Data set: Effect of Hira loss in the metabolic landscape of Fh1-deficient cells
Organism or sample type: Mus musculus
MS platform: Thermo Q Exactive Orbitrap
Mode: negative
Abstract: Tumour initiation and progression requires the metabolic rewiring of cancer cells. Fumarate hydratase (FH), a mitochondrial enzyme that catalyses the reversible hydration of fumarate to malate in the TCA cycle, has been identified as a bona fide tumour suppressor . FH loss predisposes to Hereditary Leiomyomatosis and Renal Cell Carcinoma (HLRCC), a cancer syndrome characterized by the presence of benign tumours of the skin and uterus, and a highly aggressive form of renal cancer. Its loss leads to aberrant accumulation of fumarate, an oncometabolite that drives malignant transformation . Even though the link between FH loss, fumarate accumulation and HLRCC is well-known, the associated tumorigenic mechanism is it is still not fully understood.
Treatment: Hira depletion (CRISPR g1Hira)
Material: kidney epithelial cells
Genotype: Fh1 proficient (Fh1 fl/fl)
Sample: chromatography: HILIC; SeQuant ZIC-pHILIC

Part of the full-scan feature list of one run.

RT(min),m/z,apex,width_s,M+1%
10.14,101.061,2.3e6,8,-
10.14,157.124,1.9e6,7,-
10.16,74.025,5.3e6,6,2
10.16,157.051,1.6e6,31,9
10.18,278.001,5.7e6,9,-
10.18,139.007,5.2e6,21,-
10.18,72.009,1.4e6,8,-
10.20,104.035,6.4e7,7,3
10.20,170.997,4.9e6,27,-
10.20,140.072,3.1e6,16,-
10.20,217.064,1.6e6,7,-
10.29,101.061,2.3e6,14,-
10.33,102.056,3.4e6,12,-
10.39,214.049,7.6e6,11,4
10.39,143.108,1.8e6,39,-
10.41,306.077,1.6e8,21,11
10.41,152.535,1.9e6,21,16
10.41,76.520,1.4e6,22,-
10.43,102.056,7.8e6,6,-
10.43,613.162,2.4e6,16,27
10.43,93.035,1.3e6,48,-
10.45,662.104,2.6e6,21,23
10.45,306.059,1.3e6,20,-
10.49,146.046,3.1e8,11,0
10.49,128.036,2.4e7,11,-
10.49,147.049,1.7e7,11,1
10.58,101.061,2.3e6,14,-
10.60,115.077,2.5e6,15,-
10.60,157.124,2.1e6,83,-
10.62,231.063,2.7e7,10,9
10.62,188.057,4.2e6,9,7
10.64,247.094,3.0e6,12,8
10.66,166.055,8.0e6,15,-
10.68,302.100,4.0e6,10,14
10.68,143.108,1.8e6,42,-
10.70,261.073,2.8e7,10,10
10.72,304.116,1.6e6,9,13
10.74,115.004,1.7e6,6,-
10.81,132.030,1.4e8,14,4
10.81,88.040,3.3e6,14,3
10.83,273.039,2.8e6,10,8
10.83,115.004,2.2e6,12,5
10.85,96.970,1.7e7,7,-
10.89,78.959,2.4e6,8,-
10.89,101.061,2.2e6,16,-
10.91,168.043,2.0e6,20,-
10.91,225.065,2.0e6,18,7
10.93,96.970,1.9e7,16,-
10.93,182.059,1.4e7,21,5
10.93,122.985,2.1e6,13,2
10.93,152.012,1.7e6,21,-
10.95,244.060,2.1e7,21,6
10.95,174.041,2.3e6,10,8
10.95,88.040,1.9e6,8,-
10.98,280.036,1.3e6,16,7
11.00,91.022,1.9e6,86,-
11.10,101.061,2.3e6,17,-
11.14,139.007,1.7e6,6,-
11.14,140.072,1.5e6,23,-
11.16,166.055,6.7e6,34,-
11.16,190.018,2.2e6,12,-
11.16,87.009,1.8e6,6,-
11.18,112.041,3.6e6,10,4
11.20,179.056,3.8e7,10,7
11.20,367.106,1.3e7,8,14
11.20,146.046,6.7e6,20,7
11.20,366.110,3.4e6,8,-
11.20,215.033,2.1e6,10,8
11.20,359.120,1.8e6,8,15
11.20,145.062,1.5e6,16,6
11.20,283.030,1.4e6,10,-
11.22,175.025,5.8e6,10,6
11.22,229.083,5.3e6,12,10
11.22,87.009,2.0e6,8,-
11.24,171.007,1.6e7,9,4
11.24,139.007,2.7e6,36,4
11.24,166.015,1.4e6,10,8
11.27,203.068,4.6e6,13,7
11.27,115.077,2.5e6,64,-
11.29,233.078,4.1e6,13,8
11.29,112.041,2.1e6,9,-
11.29,143.108,1.8e6,7,-
11.31,94.981,4.3e6,54,-
11.35,239.017,1.7e6,10,6
11.37,117.020,1.3e7,12,4
11.39,147.030,1.3e7,7,5
11.39,129.020,2.0e6,8,5
11.41,101.061,2.1e6,14,-
11.43,246.969,2.2e6,8,-
11.43,476.076,1.6e6,6,14
11.45,168.991,6.1e6,10,3
11.47,338.989,5.6e6,7,7
11.49,101.024,4.4e6,5,-
11.52,606.076,3.6e7,9,20
11.52,210.029,1.2e7,9,4
11.52,78.959,2.2e6,9,-
11.52,192.018,1.6e6,9,-
11.52,302.534,1.5e6,10,5
11.56,101.024,8.1e6,5,5
11.58,145.014,3.1e7,12,5
11.64,200.987,2.8e6,10,7
11.66,166.055,6.1e6,16,-
11.68,260.089,1.3e6,7,9
11.70,333.060,1.5e7,6,10
11.70,199.970,4.1e6,7,3
11.70,191.020,1.9e6,67,7
11.70,132.030,1.6e6,7,5
11.72,170.997,3.0e6,38,-
11.72,229.012,2.7e6,9,6
11.74,176.935,3.6e6,6,-
11.78,78.959,1.5e7,3,-
11.78,426.023,4.6e6,18,11
11.78,143.108,1.8e6,59,-
11.81,308.058,3.0e6,23,-
11.83,194.947,1.8e8,13,0
11.83,176.936,1.1e8,13,0
11.83,254.914,8.5e6,12,-
11.83,414.847,5.4e6,22,-
11.83,512.824,5.0e6,31,7
11.83,158.926,2.5e6,13,-
11.83,236.903,2.4e6,12,-
11.85,96.970,2.3e8,15,0
11.85,292.924,3.6e7,14,1
11.85,78.959,2.8e7,13,-
11.85,174.947,7.6e6,20,-
11.85,334.880,5.2e6,13,5
11.85,390.901,4.8e6,12,-
11.87,101.061,2.2e6,16,-
11.87,488.878,1.5e6,14,-
11.89,115.004,1.9e6,3,-
11.91,194.939,1.4e6,12,-
11.99,133.014,2.0e8,10,5
11.99,115.004,1.6e7,10,4
11.99,275.022,2.7e6,8,11
12.03,157.124,2.0e6,31,-
12.06,115.077,2.4e6,29,-
12.08,101.061,2.1e6,6,-
12.10,78.959,1.4e7,15,-
12.18,101.061,2.1e6,15,-
12.18,139.007,1.6e6,12,-
12.20,115.004,2.3e6,9,-
12.24,96.960,2.8e6,16,-
12.26,168.991,2.2e6,10,4
12.26,139.007,1.7e6,5,-
12.35,94.981,2.8e6,48,-
12.37,565.049,2.2e7,9,17
12.43,139.007,2.2e6,10,-
12.43,101.061,2.1e6,7,-
12.45,184.002,2.1e6,10,4
12.45,175.036,1.9e6,6,8
12.45,143.108,1.7e6,7,-
12.49,132.030,1.3e6,10,5
12.53,96.970,4.0e7,5,-
12.53,166.055,4.5e6,14,-
12.57,425.082,1.8e6,9,16
12.59,402.996,3.2e6,20,10
12.59,216.982,2.5e6,10,7
12.59,139.007,2.3e6,16,-
12.59,170.997,2.2e6,34,-
12.62,505.990,2.3e7,17,11
12.62,259.023,3.2e6,9,7
12.62,426.023,1.3e6,17,13
12.64,133.014,3.8e6,7,-
12.64,101.061,2.1e6,16,-
12.64,157.124,2.0e6,16,-
12.68,78.959,3.8e6,13,-
12.74,184.986,4.3e6,10,3
12.82,176.936,4.5e6,19,-
12.82,139.007,2.0e6,12,-
12.84,166.055,4.4e6,21,-
12.84,170.997,2.1e6,21,-
12.88,196.895,4.6e6,57,-
12.91,78.959,3.0e6,10,-
13.03,138.971,3.6e6,9,2
13.09,96.970,1.9e7,59,-
13.09,194.937,4.5e6,29,-
13.09,611.146,3.2e6,9,23
13.09,305.069,2.2e6,9,23
13.09,101.061,2.1e6,10,-
13.09,282.954,1.4e6,35,-
13.15,78.959,3.2e6,13,-
13.17,194.928,5.1e7,10,0
13.17,96.960,3.1e7,12,0
13.21,264.943,1.9e7,9,3
13.21,166.975,7.3e6,10,3
13.21,78.959,3.6e6,14,-
13.21,176.927,3.3e6,9,-
13.22,143.108,1.8e6,131,-
13.22,261.073,1.6e6,8,10
13.24,101.061,2.1e6,8,7
13.24,157.124,2.0e6,58,-
13.26,166.055,4.4e6,29,-
13.28,173.009,1.3e7,9,6
13.28,129.020,6.2e6,9,5
13.28,85.029,1.5e6,8,4
13.28,111.009,1.5e6,9,5
13.32,154.966,1.3e6,12,-
13.40,101.061,2.0e6,7,-
13.42,78.959,1.8e6,26,-
13.48,482.962,9.2e6,19,9
13.57,101.061,1.9e6,5,-
13.61,139.007,1.9e6,18,-
13.63,194.947,4.1e6,51,-
13.63,166.055,4.1e6,11,-
13.63,170.997,2.2e6,28,-
13.67,101.061,2.0e6,8,-
13.75,166.055,4.1e6,5,-
13.83,176.936,1.9e6,43,-
13.85,139.007,2.0e6,43,-
13.87,101.061,2.1e6,11,-
14.00,176.936,1.6e6,52,-
14.02,166.055,4.4e6,8,-
14.02,170.997,1.9e6,148,-
14.04,101.061,2.0e6,5,-
14.06,196.895,5.6e6,37,-
14.16,579.029,1.7e7,9,17
14.20,101.061,2.1e6,15,-
14.28,166.055,4.3e6,13,-
14.37,111.009,1.3e6,22,-
14.39,96.970,8.4e6,28,-
14.41,166.055,4.3e6,7,-
14.41,101.061,2.0e6,13,-
14.41,157.124,1.9e6,99,-
14.41,254.914,1.9e6,29,-
14.53,139.007,1.8e6,30,-
14.55,166.055,4.2e6,28,-
14.68,145.098,3.4e6,14,6
14.78,96.970,6.9e6,8,-
14.78,101.061,2.1e6,8,-
14.84,194.906,2.5e6,150,-
14.99,191.020,4.5e7,126,7
14.99,111.009,2.3e6,114,-
15.01,173.105,9.1e6,14,7
15.13,101.061,2.0e6,6,-
15.17,112.937,4.5e6,8,-
15.21,166.055,4.0e6,7,-
15.25,96.970,6.2e6,14,-
15.29,166.055,4.1e6,8,-
15.29,139.007,1.7e6,21,-
15.32,101.061,2.1e6,23,-
15.44,96.970,5.8e6,15,-
15.44,166.055,4.1e6,12,-
15.69,96.970,5.3e6,13,-
15.75,139.007,1.8e6,40,5
15.77,94.981,3.3e6,182,-
15.91,96.970,4.7e6,8,-
15.91,166.055,4.1e6,11,-
15.97,157.124,1.9e6,60,-
16.01,139.007,1.7e6,8,-
16.06,238.892,1.4e6,14,-
16.10,166.055,4.1e6,34,-
16.20,318.859,1.6e6,11,-
16.34,101.061,1.9e6,7,-
16.44,172.958,1.8e6,14,-
16.46,101.061,1.9e6,7,-
16.46,100.986,1.3e6,16,-
16.50,94.981,4.1e6,49,-
16.63,140.978,1.6e7,6,-
16.65,100.986,5.1e7,6,2
16.65,166.958,3.5e7,7,3
16.67,368.385,3.5e6,15,-
16.69,80.012,9.4e6,10,-
16.69,96.988,2.1e6,11,-
16.69,431.869,1.3e6,9,-
16.71,228.932,1.6e8,18,2
16.71,162.960,1.6e8,20,1
16.71,294.904,9.5e7,16,-
16.71,188.940,6.9e7,21,-
16.71,347.887,4.4e7,13,5
16.71,184.968,3.1e7,23,-
16.71,268.925,2.8e7,16,-
16.71,202.953,3.2e6,17,-
16.71,246.943,3.2e6,16,-
16.71,362.892,2.5e6,15,-
16.71,296.920,2.3e6,17,-
16.71,590.816,2.0e6,11,-
16.71,686.278,1.5e6,11,72
16.71,295.406,1.3e6,13,-
16.73,400.869,1.4e8,15,5
16.73,334.897,1.0e8,16,4
16.73,440.862,4.3e7,15,5
16.73,367.883,4.1e7,14,5
16.73,612.798,3.8e7,14,9
16.73,506.834,3.2e7,15,7
16.73,312.915,2.7e7,16,4
16.73,824.727,2.0e7,13,9
16.73,144.976,2.0e7,20,3
16.73,546.826,1.7e7,14,8
16.73,665.781,1.2e7,10,10
16.73,272.922,1.1e7,18,-
16.73,738.758,5.7e6,11,19
16.73,579.811,5.7e6,13,12
16.73,378.887,4.7e6,16,-
16.73,453.851,4.3e6,13,8
16.73,401.371,4.3e6,13,-
16.73,348.388,3.9e6,14,54
16.73,791.741,3.6e6,11,15
16.73,314.901,3.6e6,15,-
16.73,389.878,3.2e6,11,-
16.73,190.955,2.9e6,20,-
16.73,526.829,2.2e6,11,-
16.73,601.807,2.2e6,13,23
16.73,356.905,2.1e6,17,-
16.73,877.709,1.9e6,10,-
16.73,696.780,1.8e6,11,-
16.73,296.909,1.6e6,16,21
16.73,468.857,1.4e6,14,-
16.73,754.084,1.4e6,10,-
16.73,897.706,1.3e6,10,-
16.75,718.763,1.8e7,11,8
16.75,559.816,1.1e7,13,11
16.75,632.794,9.2e6,11,10
16.75,685.776,8.6e6,11,12
16.75,293.921,7.5e6,15,10
16.75,187.956,5.8e6,17,-
16.75,359.892,5.8e6,15,6
16.75,771.745,5.3e6,10,22
16.75,399.885,5.1e6,14,13
16.75,253.928,5.0e6,17,-
16.75,171.961,4.9e6,15,-
16.75,652.791,4.5e6,14,-
16.75,277.925,4.3e6,14,-
16.75,654.790,3.2e6,13,10
16.75,256.927,3.0e6,16,-
16.75,465.857,2.8e6,13,-
16.75,343.897,2.7e6,14,-
16.75,227.948,2.7e6,16,-
16.75,758.754,2.5e6,11,8
16.75,844.723,2.5e6,11,15
16.75,147.963,2.1e6,20,-
16.75,613.300,2.0e6,11,-
16.75,145.984,2.0e6,21,-
16.75,666.283,1.9e6,10,65
16.75,683.441,1.9e6,10,-
16.75,204.971,1.8e6,18,-
16.75,402.885,1.7e6,13,-
16.75,560.318,1.7e6,13,67
16.75,719.264,1.6e6,9,88
16.75,707.772,1.5e6,9,-
16.75,310.936,1.4e6,16,-
16.75,633.296,1.4e6,9,64
16.75,81.991,1.4e6,15,-
16.75,643.799,1.4e6,9,-
16.75,449.862,1.3e6,11,-
16.76,100.986,6.6e7,16,-
16.76,122.968,4.7e7,17,-
16.76,206.950,2.5e7,20,3
16.76,802.744,2.0e6,11,-
16.76,189.943,1.8e6,21,-
16.78,484.852,8.0e6,15,-
16.78,295.908,3.6e6,15,-
16.78,165.974,1.5e6,18,-
16.82,620.785,4.0e6,7,14
16.82,640.781,2.7e6,6,28
16.82,693.763,2.6e6,7,23
16.82,726.749,2.6e6,7,13
16.82,587.798,2.2e6,7,18
16.82,270.943,1.8e6,18,-
16.82,779.732,1.6e6,6,-
16.82,799.728,1.5e6,5,27
16.82,832.714,1.4e6,6,-
16.84,116.960,5.2e6,5,-
16.84,673.767,3.7e6,6,14
16.84,567.803,3.0e6,6,-
16.84,461.838,1.8e6,8,-
16.84,746.746,1.7e6,7,27
16.86,408.856,1.1e7,8,12
16.86,355.874,9.2e6,9,9
16.86,628.772,9.2e6,8,10
16.86,375.870,7.9e6,8,11
16.86,840.701,4.5e6,7,16
16.86,734.737,4.1e6,7,14
16.86,648.768,1.9e6,6,26
16.86,701.750,1.9e6,6,17
16.86,681.754,1.8e6,6,20
16.86,668.765,1.8e6,7,-
16.88,416.843,3.2e7,9,7
16.88,456.836,1.3e7,10,4
16.88,522.808,9.5e6,9,7
16.88,562.800,5.9e6,9,7
16.88,95.986,4.6e6,5,-
16.88,500.826,4.0e6,8,6
16.88,139.976,2.9e6,5,-
16.88,856.675,2.6e6,7,18
16.88,469.825,1.5e6,7,17
16.90,310.878,3.5e7,11,4
16.90,350.871,2.7e7,10,4
16.90,538.782,5.6e6,10,-
16.90,363.861,4.4e6,8,14
16.90,288.896,3.9e6,12,-
16.90,578.774,3.4e6,9,7
16.90,383.857,3.1e6,7,12
16.90,750.710,2.8e6,7,-
16.90,394.861,2.2e6,9,-
16.90,328.889,2.2e6,11,-
16.90,269.902,1.9e6,10,-
16.90,309.894,1.5e6,10,-
16.90,415.859,1.3e6,9,-
16.92,244.906,4.4e7,12,2
16.92,178.934,1.7e7,14,-
